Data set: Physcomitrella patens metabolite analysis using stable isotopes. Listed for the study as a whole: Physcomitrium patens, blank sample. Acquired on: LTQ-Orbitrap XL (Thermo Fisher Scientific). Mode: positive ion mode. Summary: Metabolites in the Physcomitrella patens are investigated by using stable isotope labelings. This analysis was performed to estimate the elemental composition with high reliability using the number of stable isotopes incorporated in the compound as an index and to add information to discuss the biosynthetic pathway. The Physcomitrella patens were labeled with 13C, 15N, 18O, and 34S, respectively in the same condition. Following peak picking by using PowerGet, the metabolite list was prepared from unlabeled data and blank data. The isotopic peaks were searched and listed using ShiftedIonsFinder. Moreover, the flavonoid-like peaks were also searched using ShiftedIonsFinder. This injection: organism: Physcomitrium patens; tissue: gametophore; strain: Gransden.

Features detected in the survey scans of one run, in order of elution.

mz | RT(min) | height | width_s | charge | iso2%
574.165 | 7.56 | 2.3e5 | 80 | - | -
311.281 | 7.56 | 2.3e5 | 42 | 1 | -
118.086 | 7.59 | 7.6e5 | 14 | - | -
156.144 | 7.59 | 3.9e5 | 14 | 2 | -
193.034 | 7.59 | 3.1e5 | 24 | 1 | -
476.161 | 7.59 | 1.7e5 | 22 | 1 | -
552.177 | 7.59 | 1.3e5 | 20 | 1 | -
305.063 | 7.63 | 7.4e5 | 46 | 1 | 8
314.145 | 7.63 | 4.1e5 | 47 | - | -
267.107 | 7.63 | 2.9e5 | 54 | 1 | -
402.161 | 7.63 | 1.9e5 | 42 | - | -
550.234 | 7.66 | 1.3e5 | 36 | 1 | -
175.024 | 7.69 | 1.4e5 | 24 | - | -
137.081 | 7.76 | 5.6e5 | 18 | - | -
156.144 | 7.79 | 2.6e5 | 12 | - | -
101.060 | 7.82 | 8.4e5 | 24 | - | -
312.165 | 7.82 | 1.4e5 | 68 | - | -
137.081 | 7.89 | 4.1e5 | 12 | - | -
107.070 | 7.96 | 3.8e5 | 14 | 1 | -
124.097 | 7.96 | 1.9e5 | 45 | 1 | -
101.060 | 8.13 | 6.9e5 | 34 | - | -
130.050 | 8.13 | 2.5e5 | 25 | - | -
107.070 | 8.16 | 3.8e5 | 21 | - | -
382.134 | 8.16 | 3.2e5 | 85 | 1 | -
152.071 | 8.16 | 1.3e5 | 27 | - | -
118.086 | 8.20 | 7.3e5 | 11 | - | -
229.975 | 8.30 | 1.4e5 | 60 | - | -
293.008 | 8.37 | 1.4e5 | 30 | 1 | -
322.970 | 8.41 | 3.3e5 | 30 | 1 | 6
137.081 | 8.45 | 3.2e5 | 9 | - | -
130.050 | 8.55 | 3.1e5 | 15 | - | -
137.081 | 8.59 | 3.4e5 | 15 | - | -
101.060 | 8.62 | 5.5e5 | 19 | - | -
130.050 | 8.69 | 5.3e5 | 21 | - | -
274.176 | 8.90 | 3.9e5 | 70 | - | -
130.050 | 8.94 | 7.4e5 | 10 | - | -
195.088 | 8.94 | 1.4e5 | 203 | - | -
130.050 | 9.04 | 8.5e5 | 21 | 1 | 1
101.060 | 9.04 | 3.6e5 | 18 | - | -
130.050 | 9.08 | 8.8e5 | 6 | 1 | 1
137.081 | 9.08 | 2.3e5 | 16 | - | -
118.086 | 9.11 | 9.3e5 | 12 | - | -
130.050 | 9.39 | 4.5e5 | 40 | - | -
391.284 | 9.39 | 1.4e5 | 487 | - | -
277.103 | 9.62 | 4.3e5 | 29 | 1 | -
101.060 | 9.73 | 2.5e5 | 20 | - | -
330.139 | 9.76 | 2.0e5 | 18 | 1 | -
101.060 | 9.84 | 2.5e5 | 36 | - | -
172.157 | 9.84 | 1.7e5 | 43 | - | -
182.081 | 9.92 | 3.4e5 | 20 | - | -
217.106 | 9.99 | 7.0e5 | 11 | 2 | -
433.204 | 9.99 | 1.9e5 | 11 | 1 | -
182.081 | 10.07 | 4.4e5 | 13 | - | -
124.039 | 10.17 | 3.5e5 | 13 | - | -
145.050 | 10.17 | 1.5e5 | 223 | 1 | -
522.203 | 10.21 | 2.6e5 | 12 | 1 | -
167.093 | 10.21 | 1.9e5 | 8 | - | -
325.113 | 10.21 | 1.2e5 | 12 | 1 | -
244.093 | 10.24 | 1.7e5 | 6 | - | -
281.627 | 10.28 | 8.9e5 | 8 | 2 | -
386.067 | 10.28 | 7.6e5 | 8 | 1 | -
149.100 | 10.28 | 6.3e5 | 6 | - | -
152.071 | 10.28 | 6.3e5 | 8 | 1 | -
150.058 | 10.28 | 6.2e5 | 8 | - | -
344.134 | 10.28 | 5.8e5 | 6 | 1 | -
297.192 | 10.28 | 4.9e5 | 6 | - | -
501.145 | 10.28 | 4.7e5 | 6 | 1 | -
152.054 | 10.28 | 4.3e5 | 8 | - | -
136.062 | 10.28 | 4.0e5 | 10 | - | -
520.166 | 10.28 | 3.9e5 | 12 | 1 | -
490.156 | 10.28 | 3.7e5 | 6 | - | -
203.139 | 10.28 | 3.7e5 | 6 | - | -
377.048 | 10.28 | 3.7e5 | 10 | 1 | 7
664.117 | 10.28 | 3.4e5 | 6 | 1 | -
566.165 | 10.28 | 3.3e5 | 6 | - | -
125.043 | 10.28 | 3.3e5 | 6 | - | -
207.005 | 10.28 | 3.0e5 | 6 | - | -
568.161 | 10.28 | 2.9e5 | 6 | - | -
518.172 | 10.28 | 2.8e5 | 8 | 1 | -
141.018 | 10.28 | 2.6e5 | 8 | - | -
263.087 | 10.28 | 2.6e5 | 8 | - | -
291.130 | 10.28 | 2.5e5 | 6 | - | -
233.113 | 10.28 | 2.4e5 | 8 | - | -
220.118 | 10.28 | 2.4e5 | 8 | - | -
348.070 | 10.28 | 2.2e5 | 8 | - | -
224.095 | 10.28 | 2.2e5 | 8 | - | -
226.091 | 10.28 | 2.0e5 | 8 | - | -
332.562 | 10.28 | 2.0e5 | 8 | - | -
236.077 | 10.28 | 2.0e5 | 8 | - | -
290.135 | 10.28 | 1.9e5 | 8 | - | -
562.247 | 10.28 | 1.9e5 | 6 | - | -
152.057 | 10.28 | 1.9e5 | 6 | - | -
189.123 | 10.28 | 1.8e5 | 8 | - | -
414.124 | 10.28 | 1.7e5 | 8 | - | -
228.098 | 10.28 | 1.7e5 | 6 | - | -
351.122 | 10.28 | 1.6e5 | 6 | - | -
353.118 | 10.28 | 1.4e5 | 6 | - | -
384.150 | 10.28 | 1.4e5 | 8 | - | -
137.081 | 10.28 | 1.3e5 | 30 | - | -
188.092 | 10.28 | 1.3e5 | 8 | - | -
250.038 | 10.28 | 1.3e5 | 8 | - | -
406.146 | 10.31 | 4.8e5 | 8 | 1 | -
219.134 | 10.31 | 1.8e5 | 9 | - | -
131.034 | 10.31 | 1.6e5 | 9 | - | -
270.118 | 10.31 | 1.3e5 | 8 | - | -
360.140 | 10.34 | 1.7e5 | 9 | 1 | -
107.070 | 10.37 | 5.6e5 | 6 | - | -
124.097 | 10.37 | 3.0e5 | 6 | - | -
346.124 | 10.40 | 5.2e5 | 11 | 1 | -
256.129 | 10.43 | 4.5e5 | 13 | 1 | 2
193.034 | 10.43 | 4.5e5 | 11 | 1 | -
230.990 | 10.43 | 4.0e5 | 13 | 1 | 6
175.024 | 10.43 | 2.9e5 | 11 | 1 | -
124.097 | 10.46 | 7.9e5 | 9 | 1 | -
213.133 | 10.46 | 4.4e5 | 7 | 1 | -
288.144 | 10.46 | 2.0e5 | 13 | 1 | -
374.108 | 10.46 | 1.8e5 | 11 | 1 | -
353.017 | 10.46 | 1.5e5 | 11 | 1 | -
145.026 | 10.46 | 1.5e5 | 13 | - | -
279.570 | 10.49 | 2.8e5 | 13 | 2 | -
346.148 | 10.49 | 1.7e5 | 15 | 2 | -
165.055 | 10.49 | 1.5e5 | 15 | 1 | -
280.568 | 10.49 | 1.3e5 | 13 | 2 | -
118.086 | 10.52 | 2.3e5 | 19 | - | -
140.034 | 10.52 | 1.8e5 | 40 | - | -
278.573 | 10.52 | 1.4e5 | 13 | - | -
138.091 | 10.55 | 3.3e5 | 17 | - | -
274.176 | 10.55 | 2.1e5 | 48 | - | -
195.088 | 10.55 | 1.4e5 | 289 | - | -
165.055 | 10.62 | 1.5e5 | 31 | - | -
121.065 | 10.73 | 1.9e5 | 24 | 1 | -
172.157 | 10.76 | 7.0e5 | 32 | - | -
314.145 | 10.76 | 6.6e5 | 17 | 1 | 2
478.192 | 10.76 | 2.6e5 | 15 | 1 | -
135.065 | 10.76 | 2.3e5 | 17 | 1 | -
138.091 | 10.87 | 3.8e5 | 19 | 1 | -
121.065 | 10.87 | 1.8e5 | 8 | - | -
118.086 | 10.87 | 1.7e5 | 27 | - | -
130.050 | 10.90 | 3.5e5 | 18 | - | -
172.157 | 11.04 | 8.7e5 | 22 | 2 | -
510.193 | 11.07 | 1.4e5 | 84 | - | -
221.092 | 11.10 | 5.1e5 | 41 | 1 | 1
170.081 | 11.13 | 1.5e5 | 17 | 1 | -
132.102 | 11.17 | 1.9e5 | 11 | - | -
590.159 | 11.17 | 1.9e5 | 19 | 1 | 4
492.183 | 11.17 | 1.7e5 | 19 | 1 | -
121.050 | 11.20 | 2.0e5 | 8 | - | -
172.157 | 11.26 | 8.8e5 | 27 | - | -
328.160 | 11.29 | 3.9e5 | 19 | 1 | -
292.133 | 11.29 | 3.2e5 | 15 | 1 | 69
464.176 | 11.29 | 1.8e5 | 17 | 1 | -
420.187 | 11.29 | 1.3e5 | 21 | 1 | -
132.102 | 11.32 | 8.7e5 | 10 | - | -
283.102 | 11.32 | 5.1e5 | 15 | 1 | 2
321.058 | 11.32 | 4.5e5 | 19 | 1 | 8
121.050 | 11.32 | 4.2e5 | 13 | 1 | 2
260.161 | 11.32 | 2.0e5 | 15 | 1 | -
140.034 | 11.32 | 2.0e5 | 8 | - | -
358.134 | 11.32 | 1.3e5 | 15 | 1 | 11
343.307 | 11.42 | 2.4e5 | 94 | - | -
414.197 | 11.42 | 2.2e5 | 16 | 1 | -
140.034 | 11.49 | 6.0e5 | 17 | 1 | -
274.176 | 11.52 | 3.4e5 | 19 | 1 | -
162.076 | 11.61 | 1.3e5 | 17 | 1 | -
309.079 | 11.67 | 8.8e5 | 16 | 2 | -
307.083 | 11.70 | 9.2e5 | 16 | 2 | -
615.155 | 11.70 | 3.0e5 | 16 | 1 | 47
613.159 | 11.70 | 1.4e5 | 16 | 1 | -
133.105 | 11.73 | 2.2e5 | 36 | 1 | -
172.157 | 11.85 | 7.6e5 | 42 | - | -
229.155 | 11.99 | 3.6e5 | 45 | 1 | -
276.101 | 12.02 | 2.7e5 | 19 | - | -
170.081 | 12.09 | 2.7e5 | 6 | - | -
180.127 | 12.09 | 1.5e5 | 12 | 2 | -
449.224 | 12.09 | 1.2e5 | 10 | 1 | -
247.092 | 12.12 | 1.9e5 | 11 | 1 | -
266.096 | 12.16 | 2.8e5 | 7 | - | -
278.097 | 12.18 | 2.3e5 | 21 | 1 | -
382.134 | 12.18 | 1.4e5 | 9 | - | -
168.052 | 12.21 | 3.1e5 | 9 | 1 | -
245.077 | 12.24 | 1.3e5 | 11 | - | -
294.118 | 12.27 | 2.1e5 | 40 | 1 | -
396.150 | 12.27 | 1.8e5 | 7 | 1 | -
314.145 | 12.30 | 8.1e5 | 9 | 1 | -
105.055 | 12.30 | 2.9e5 | 5 | 1 | -
517.203 | 12.30 | 2.8e5 | 9 | 1 | -
328.103 | 12.30 | 2.7e5 | 7 | 1 | -
175.087 | 12.30 | 2.5e5 | 13 | 1 | -
237.087 | 12.30 | 1.8e5 | 33 | - | -
279.107 | 12.30 | 1.7e5 | 9 | - | -
356.137 | 12.33 | 8.7e5 | 7 | 1 | 72
487.192 | 12.33 | 5.7e5 | 9 | 1 | -
580.245 | 12.33 | 1.7e5 | 7 | - | -
563.218 | 12.33 | 1.3e5 | 9 | 1 | -
267.107 | 12.36 | 7.6e5 | 9 | 1 | -
305.063 | 12.36 | 4.1e5 | 9 | 1 | 6
367.117 | 12.36 | 2.5e5 | 42 | - | -
587.127 | 12.36 | 2.2e5 | 9 | - | -
312.165 | 12.36 | 2.1e5 | 9 | 1 | -
342.139 | 12.36 | 1.8e5 | 9 | 1 | -
571.163 | 12.36 | 1.5e5 | 7 | - | -
371.155 | 12.36 | 1.3e5 | 7 | - | -
429.160 | 12.36 | 1.2e5 | 7 | - | -
133.105 | 12.39 | 3.3e5 | 7 | - | -
664.302 | 12.39 | 2.3e5 | 7 | 1 | -
369.113 | 12.39 | 2.3e5 | 40 | - | -
486.231 | 12.39 | 1.5e5 | 11 | 1 | -
513.229 | 12.39 | 1.4e5 | 7 | - | -
666.283 | 12.42 | 6.4e5 | 9 | 1 | -
247.129 | 12.42 | 3.2e5 | 7 | 1 | -
301.085 | 12.42 | 1.6e5 | 7 | - | -
303.081 | 12.42 | 1.3e5 | 7 | - | -
402.161 | 12.46 | 1.9e5 | 11 | - | -
430.157 | 12.46 | 1.3e5 | 8 | - | -
516.229 | 12.49 | 3.2e5 | 9 | 1 | -
132.099 | 12.49 | 1.7e5 | 11 | - | -
420.096 | 12.49 | 1.6e5 | 35 | - | -
132.106 | 12.49 | 1.4e5 | 12 | 1 | 73
182.081 | 12.52 | 8.5e5 | 5 | - | -
306.148 | 12.52 | 3.0e5 | 9 | - | -
308.144 | 12.52 | 1.9e5 | 9 | - | -
442.228 | 12.52 | 1.8e5 | 11 | 1 | -
412.181 | 12.52 | 1.4e5 | 9 | 1 | -
132.100 | 12.55 | 4.8e5 | 11 | - | -
132.098 | 12.55 | 1.6e5 | 11 | - | -
132.095 | 12.55 | 1.4e5 | 11 | - | -
480.182 | 12.60 | 1.9e5 | 15 | 1 | -
448.182 | 12.63 | 4.8e5 | 8 | 1 | -
136.076 | 12.63 | 3.7e5 | 10 | - | -
363.155 | 12.63 | 1.7e5 | 6 | - | -
462.161 | 12.63 | 1.5e5 | 10 | 1 | -
241.155 | 12.65 | 6.5e5 | 36 | - | -
566.208 | 12.65 | 3.7e5 | 6 | 1 | -
182.078 | 12.65 | 1.9e5 | 10 | - | -
375.188 | 12.65 | 1.6e5 | 8 | 1 | -
311.107 | 12.65 | 1.3e5 | 8 | - | -
309.112 | 12.65 | 1.3e5 | 8 | - | -
402.161 | 12.68 | 2.9e5 | 8 | 1 | -
492.208 | 12.68 | 2.1e5 | 11 | 1 | -
385.134 | 12.68 | 1.9e5 | 8 | 1 | -
392.166 | 12.71 | 3.0e5 | 8 | 1 | -
311.134 | 12.73 | 2.2e5 | 8 | 1 | -
304.150 | 12.73 | 1.9e5 | 15 | 1 | -
149.081 | 12.73 | 1.8e5 | 10 | - | -
328.160 | 12.73 | 1.5e5 | 10 | - | -
422.092 | 12.73 | 1.2e5 | 23 | 1 | -
188.141 | 12.76 | 4.9e5 | 9 | - | -
171.131 | 12.76 | 2.5e5 | 9 | 2 | -
255.098 | 12.76 | 1.9e5 | 7 | - | -
476.188 | 12.79 | 5.9e5 | 7 | 1 | -
196.141 | 12.79 | 5.2e5 | 9 | 2 | -
268.104 | 12.79 | 4.6e5 | 9 | 1 | -
197.138 | 12.79 | 2.8e5 | 7 | 2 | -
356.137 | 12.79 | 2.7e5 | 7 | 1 | 82
493.203 | 12.79 | 2.3e5 | 7 | - | -
245.150 | 12.79 | 2.0e5 | 9 | - | -
313.584 | 12.79 | 1.2e5 | 7 | - | -
370.153 | 12.82 | 2.7e5 | 9 | 1 | 83
362.156 | 12.82 | 2.6e5 | 20 | - | -
448.127 | 12.82 | 2.1e5 | 7 | - | -
450.123 | 12.82 | 1.7e5 | 7 | - | -
497.198 | 12.82 | 1.5e5 | 7 | 1 | -
294.118 | 12.85 | 6.9e5 | 9 | 1 | -
261.145 | 12.85 | 5.1e5 | 9 | 1 | -
138.091 | 12.85 | 3.6e5 | 5 | - | -
328.124 | 12.85 | 1.6e5 | 9 | - | -
472.068 | 12.85 | 1.4e5 | 7 | - | -
276.108 | 12.85 | 1.3e5 | 9 | - | -
181.134 | 12.88 | 2.7e5 | 8 | 2 | -
132.105 | 12.88 | 1.8e5 | 14 | - | -
442.192 | 12.88 | 1.3e5 | 9 | - | -
121.065 | 12.91 | 8.1e5 | 5 | - | -
462.197 | 12.96 | 8.9e5 | 9 | 1 | -
442.228 | 12.96 | 8.9e5 | 6 | 1 | -
398.202 | 12.96 | 7.0e5 | 9 | 1 | -
173.147 | 12.96 | 3.6e5 | 6 | 2 | -
149.081 | 12.96 | 2.5e5 | 17 | - | -
311.134 | 12.96 | 2.4e5 | 17 | - | -
481.239 | 12.96 | 2.2e5 | 8 | 1 | -
131.070 | 12.96 | 1.5e5 | 8 | 1 | -
418.080 | 12.98 | 3.2e5 | 6 | 1 | 92
641.288 | 12.98 | 2.8e5 | 8 | 1 | -
188.092 | 12.98 | 2.2e5 | 9 | 1 | -
350.145 | 12.98 | 1.4e5 | 8 | 1 | -
322.095 | 13.01 | 3.2e5 | 6 | 1 | -
197.147 | 13.01 | 1.2e5 | 8 | 2 | -
348.129 | 13.04 | 6.2e5 | 21 | 1 | -
344.098 | 13.04 | 5.4e5 | 6 | 1 | -
284.134 | 13.04 | 5.1e5 | 14 | 1 | -
255.601 | 13.04 | 2.8e5 | 11 | 2 | -
256.599 | 13.04 | 2.3e5 | 11 | 2 | -
428.122 | 13.06 | 4.1e5 | 6 | 1 | 95
284.099 | 13.06 | 3.2e5 | 8 | - | -
267.107 | 13.06 | 1.8e5 | 17 | 1 | -
202.636 | 13.06 | 1.4e5 | 8 | - | -
480.183 | 13.09 | 5.7e5 | 7 | 1 | -
402.161 | 13.11 | 5.3e5 | 7 | 1 | -
385.134 | 13.11 | 5.1e5 | 7 | 1 | -
367.123 | 13.11 | 3.3e5 | 7 | 1 | -
380.205 | 13.11 | 1.2e5 | 7 | 2 | -
155.136 | 13.14 | 3.1e5 | 7 | 2 | -
328.160 | 13.14 | 3.0e5 | 9 | 1 | -
232.027 | 13.14 | 1.7e5 | 10 | - | -
343.205 | 13.14 | 1.5e5 | 9 | 2 | -
190.107 | 13.14 | 1.4e5 | 10 | - | -
163.152 | 13.16 | 7.5e5 | 10 | - | -
189.145 | 13.16 | 2.9e5 | 24 | - | -
473.177 | 13.16 | 1.2e5 | 6 | - | -
258.145 | 13.18 | 7.0e5 | 7 | 1 | 2
368.138 | 13.18 | 2.7e5 | 7 | 1 | 70
212.125 | 13.21 | 7.5e5 | 7 | 2 | -
171.131 | 13.21 | 4.0e5 | 7 | 2 | -
664.267 | 13.21 | 3.6e5 | 6 | 1 | -
213.123 | 13.21 | 3.3e5 | 7 | 2 | -
180.126 | 13.21 | 1.8e5 | 7 | 2 | -
311.281 | 13.23 | 8.1e5 | 6 | 1 | -
203.082 | 13.23 | 3.5e5 | 9 | - | -
559.118 | 13.23 | 3.0e5 | 9 | 1 | 55
261.145 | 13.23 | 2.6e5 | 9 | 1 | -
188.640 | 13.23 | 2.3e5 | 18 | 1 | -
557.122 | 13.23 | 1.4e5 | 7 | 1 | -
433.193 | 13.26 | 2.9e5 | 13 | 1 | -
353.138 | 13.26 | 2.9e5 | 6 | - | -
298.113 | 13.26 | 2.5e5 | 8 | 1 | -
355.134 | 13.26 | 2.4e5 | 6 | 1 | -
188.092 | 13.28 | 5.0e5 | 12 | - | -
297.265 | 13.28 | 3.2e5 | 8 | 1 | -
149.638 | 13.28 | 1.6e5 | 8 | - | -
429.187 | 13.28 | 1.6e5 | 14 | 1 | -
188.137 | 13.28 | 1.6e5 | 18 | - | -
189.131 | 13.28 | 1.4e5 | 6 | 2 | -
188.146 | 13.28 | 1.3e5 | 21 | - | -
203.139 | 13.31 | 2.0e5 | 9 | 1 | -
189.123 | 13.31 | 1.8e5 | 5 | 1 | -
189.141 | 13.31 | 1.7e5 | 17 | 2 | -
171.029 | 13.33 | 1.6e5 | 8 | - | -
628.791 | 13.33 | 1.6e5 | 6 | 2 | -
284.134 | 13.36 | 9.0e5 | 8 | 1 | -
189.123 | 13.36 | 3.9e5 | 6 | 1 | -
267.107 | 13.36 | 3.6e5 | 10 | 1 | -
279.107 | 13.36 | 2.7e5 | 19 | 1 | -
321.191 | 13.36 | 2.4e5 | 8 | 2 | -
641.376 | 13.36 | 1.3e5 | 8 | 1 | -
190.107 | 13.41 | 2.3e5 | 10 | 1 | -
261.097 | 13.41 | 1.7e5 | 19 | - | -
237.087 | 13.44 | 8.2e5 | 8 | 1 | -
172.157 | 13.44 | 4.2e5 | 6 | - | -
472.148 | 13.44 | 2.7e5 | 23 | 1 | 91
172.658 | 13.47 | 4.6e5 | 8 | - | -
362.156 | 13.49 | 6.8e5 | 7 | 1 | -
307.122 | 13.49 | 1.5e5 | 7 | - | -
163.644 | 13.52 | 2.0e5 | 7 | 2 | -
172.656 | 13.52 | 1.7e5 | 9 | 2 | -
181.073 | 13.54 | 2.9e5 | 7 | 2 | -
361.140 | 13.54 | 2.0e5 | 6 | 1 | -
295.597 | 13.54 | 1.9e5 | 12 | 2 | -
188.133 | 13.54 | 1.9e5 | 10 | - | -
261.145 | 13.54 | 1.6e5 | 7 | - | -
188.092 | 13.57 | 5.9e5 | 9 | 1 | -
187.135 | 13.57 | 3.8e5 | 9 | 2 | -
517.203 | 13.57 | 2.5e5 | 7 | 1 | -
294.599 | 13.57 | 2.3e5 | 10 | 2 | -
175.087 | 13.57 | 1.5e5 | 9 | - | -
485.180 | 13.57 | 1.4e5 | 12 | 1 | 54
420.096 | 13.59 | 3.5e5 | 9 | 1 | 70
275.160 | 13.59 | 1.3e5 | 11 | - | -
551.187 | 13.62 | 5.7e5 | 6 | 1 | -
351.122 | 13.62 | 4.5e5 | 9 | 1 | 99
169.050 | 13.64 | 3.3e5 | 8 | - | -
328.160 | 13.64 | 1.7e5 | 8 | - | -
297.138 | 13.64 | 1.4e5 | 11 | 1 | -
331.102 | 13.64 | 1.4e5 | 8 | - | -
369.058 | 13.64 | 1.3e5 | 8 | 1 | -
279.107 | 13.67 | 9.3e5 | 8 | 1 | -
261.097 | 13.67 | 5.4e5 | 8 | 1 | -
296.134 | 13.67 | 2.3e5 | 8 | - | -
117.055 | 13.67 | 1.6e5 | 8 | - | -
557.208 | 13.67 | 1.3e5 | 6 | - | -
323.117 | 13.69 | 2.5e5 | 6 | - | -
433.193 | 13.72 | 5.5e5 | 8 | 1 | -
338.145 | 13.72 | 1.8e5 | 6 | 1 | -
189.123 | 13.72 | 1.4e5 | 9 | - | -
172.130 | 13.75 | 2.4e5 | 8 | 2 | -
173.128 | 13.75 | 1.5e5 | 6 | 2 | -
179.168 | 13.77 | 3.1e5 | 17 | - | -
179.664 | 13.77 | 3.1e5 | 15 | 2 | -
297.118 | 13.77 | 2.7e5 | 7 | 1 | -
327.220 | 13.77 | 2.6e5 | 7 | 2 | -
170.652 | 13.77 | 2.4e5 | 9 | 2 | -
598.180 | 13.77 | 1.6e5 | 7 | - | -
135.065 | 13.77 | 1.4e5 | 7 | - | -
429.187 | 13.80 | 3.2e5 | 7 | 1 | -
311.207 | 13.80 | 1.9e5 | 7 | 2 | -
582.185 | 13.82 | 1.9e5 | 7 | 1 | 75
179.161 | 13.85 | 3.4e5 | 14 | 1 | -
179.169 | 13.85 | 2.9e5 | 14 | - | -
386.653 | 13.87 | 2.1e5 | 14 | 2 | -
325.306 | 13.87 | 1.5e5 | 16 | 1 | -
186.076 | 13.90 | 2.4e5 | 12 | - | -
163.159 | 13.90 | 2.4e5 | 19 | - | -
